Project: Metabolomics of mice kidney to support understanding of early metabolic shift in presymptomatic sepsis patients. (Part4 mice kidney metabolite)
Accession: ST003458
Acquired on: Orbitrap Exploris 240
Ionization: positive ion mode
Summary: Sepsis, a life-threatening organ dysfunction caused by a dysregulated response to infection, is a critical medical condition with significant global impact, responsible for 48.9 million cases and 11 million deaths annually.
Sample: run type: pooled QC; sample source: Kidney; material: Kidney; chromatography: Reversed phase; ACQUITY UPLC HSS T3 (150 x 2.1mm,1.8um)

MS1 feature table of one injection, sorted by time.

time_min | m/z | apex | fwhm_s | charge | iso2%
0.06 | 132.958 | 6.4e5 | 6 | - | -
0.17 | 173.029 | 2.4e5 | 24 | - | -
0.18 | 117.959 | 7.2e5 | 6 | - | -
0.21 | 159.013 | 7.3e5 | 33 | - | -
0.21 | 431.819 | 3.6e5 | 38 | - | -
0.25 | 132.958 | 1.5e6 | 4 | - | -
0.29 | 132.958 | 1.9e6 | 6 | 1 | -
0.29 | 150.969 | 1.0e6 | 13 | 1 | 2
0.29 | 264.873 | 4.6e5 | 13 | 1 | 6
0.29 | 135.969 | 4.6e5 | 42 | - | -
0.29 | 191.972 | 4.5e5 | 34 | - | -
0.29 | 104.963 | 3.8e5 | 13 | - | -
0.29 | 263.889 | 3.6e5 | 13 | 1 | 18
0.30 | 89.964 | 7.1e5 | 25 | - | -
0.30 | 79.956 | 4.9e5 | 15 | - | -
0.43 | 118.086 | 8.1e5 | 7 | - | -
0.55 | 118.086 | 8.3e5 | 11 | - | -
0.66 | 118.086 | 8.1e5 | 8 | - | -
0.91 | 305.148 | 1.4e6 | 3 | 1 | 42
0.91 | 303.148 | 1.1e6 | 3 | 1 | -
0.91 | 293.119 | 1.0e6 | 3 | 1 | 41
0.91 | 265.145 | 1.0e6 | 3 | 1 | 48
0.91 | 204.220 | 6.8e5 | 3 | 1 | -
0.91 | 73.969 | 3.6e5 | 51 | - | -
0.91 | 130.142 | 3.4e5 | 4 | - | -
0.91 | 449.078 | 3.1e5 | 3 | 1 | 46
0.96 | 208.087 | 2.7e5 | 3 | - | -
0.99 | 278.207 | 2.4e5 | 4 | 1 | -
1.00 | 72.081 | 1.4e6 | 5 | - | -
1.01 | 86.993 | 1.5e6 | 3 | 1 | 14
1.01 | 216.951 | 1.2e6 | 3 | 1 | 14
1.01 | 105.003 | 1.0e6 | 3 | 1 | 15
1.01 | 218.984 | 9.8e5 | 3 | 1 | 29
1.01 | 132.998 | 8.8e5 | 3 | 1 | 21
1.01 | 130.965 | 8.8e5 | 3 | - | -
1.01 | 234.961 | 6.9e5 | 3 | 1 | 14
1.01 | 102.970 | 5.5e5 | 3 | - | -
1.01 | 148.976 | 5.2e5 | 3 | - | -
1.01 | 114.988 | 4.2e5 | 3 | - | -
1.01 | 116.986 | 4.1e5 | 3 | - | -
1.01 | 232.999 | 3.8e5 | 3 | 1 | 29
1.01 | 68.982 | 3.7e5 | 3 | 1 | -
1.01 | 232.928 | 3.4e5 | 3 | - | -
1.01 | 147.014 | 2.9e5 | 3 | - | -
1.01 | 248.900 | 2.8e5 | 4 | - | -
1.01 | 120.020 | 2.8e5 | 3 | - | -
1.01 | 86.009 | 2.5e5 | 3 | - | -
1.01 | 151.009 | 2.5e5 | 3 | 1 | 16
1.03 | 89.107 | 7.8e5 | 3 | - | -
1.05 | 627.201 | 3.0e5 | 2 | - | -
1.06 | 133.097 | 9.8e5 | 3 | - | -
1.06 | 116.071 | 9.5e5 | 3 | - | -
1.06 | 115.087 | 3.4e5 | 3 | - | -
1.06 | 163.108 | 3.0e5 | 3 | - | -
1.07 | 298.187 | 1.1e6 | 3 | 1 | -
1.07 | 84.081 | 5.9e5 | 5 | - | -
1.08 | 174.938 | 2.1e6 | 3 | - | -
1.08 | 158.964 | 2.1e6 | 3 | - | -
1.08 | 106.951 | 2.0e6 | 3 | - | -
1.08 | 212.852 | 1.9e6 | 2 | - | -
1.08 | 142.948 | 1.8e6 | 3 | - | -
1.08 | 185.069 | 1.2e6 | 3 | - | -
1.08 | 158.922 | 1.0e6 | 3 | - | -
1.08 | 198.876 | 8.1e5 | 2 | - | -
1.08 | 300.863 | 7.6e5 | 2 | - | -
1.08 | 120.966 | 7.0e5 | 3 | - | -
1.08 | 278.881 | 6.5e5 | 3 | - | -
1.08 | 276.871 | 6.3e5 | 3 | - | -
1.08 | 262.907 | 5.6e5 | 2 | - | -
1.08 | 182.902 | 5.3e5 | 2 | - | -
1.08 | 320.868 | 3.0e5 | 3 | - | -
1.08 | 490.810 | 2.5e5 | 3 | - | -
1.09 | 174.896 | 9.1e5 | 3 | - | -
1.09 | 294.855 | 4.1e5 | 3 | - | -
1.09 | 214.850 | 3.6e5 | 2 | - | -
1.09 | 84.911 | 3.3e5 | 3 | - | -
1.11 | 96.922 | 1.6e6 | 3 | - | -
1.11 | 80.948 | 1.1e6 | 3 | - | -
1.11 | 263.013 | 8.4e5 | 3 | - | -
1.11 | 204.134 | 2.6e5 | 3 | - | -
1.11 | 284.995 | 2.5e5 | 2 | - | -
1.12 | 285.121 | 1.4e6 | 3 | - | -
1.12 | 161.128 | 6.9e5 | 3 | - | -
1.12 | 278.987 | 5.8e5 | 3 | - | -
1.12 | 98.984 | 4.4e5 | 4 | - | -
1.12 | 195.003 | 3.8e5 | 3 | - | -
1.12 | 303.214 | 3.1e5 | 2 | - | -
1.13 | 169.986 | 1.6e6 | 3 | - | -
1.13 | 218.150 | 1.5e6 | 6 | - | -
1.13 | 185.960 | 1.3e6 | 3 | - | -
1.13 | 163.978 | 1.2e6 | 3 | - | -
1.13 | 178.059 | 7.7e5 | 2 | - | -
1.13 | 74.024 | 5.6e5 | 3 | - | -
1.13 | 201.934 | 5.5e5 | 3 | - | -
1.13 | 173.021 | 5.4e5 | 3 | - | -
1.13 | 217.032 | 5.0e5 | 3 | - | -
1.13 | 155.043 | 4.4e5 | 3 | - | -
1.13 | 213.098 | 4.1e5 | 3 | - | -
1.13 | 212.076 | 2.7e5 | 3 | - | -
1.14 | 133.061 | 2.1e6 | 3 | 1 | -
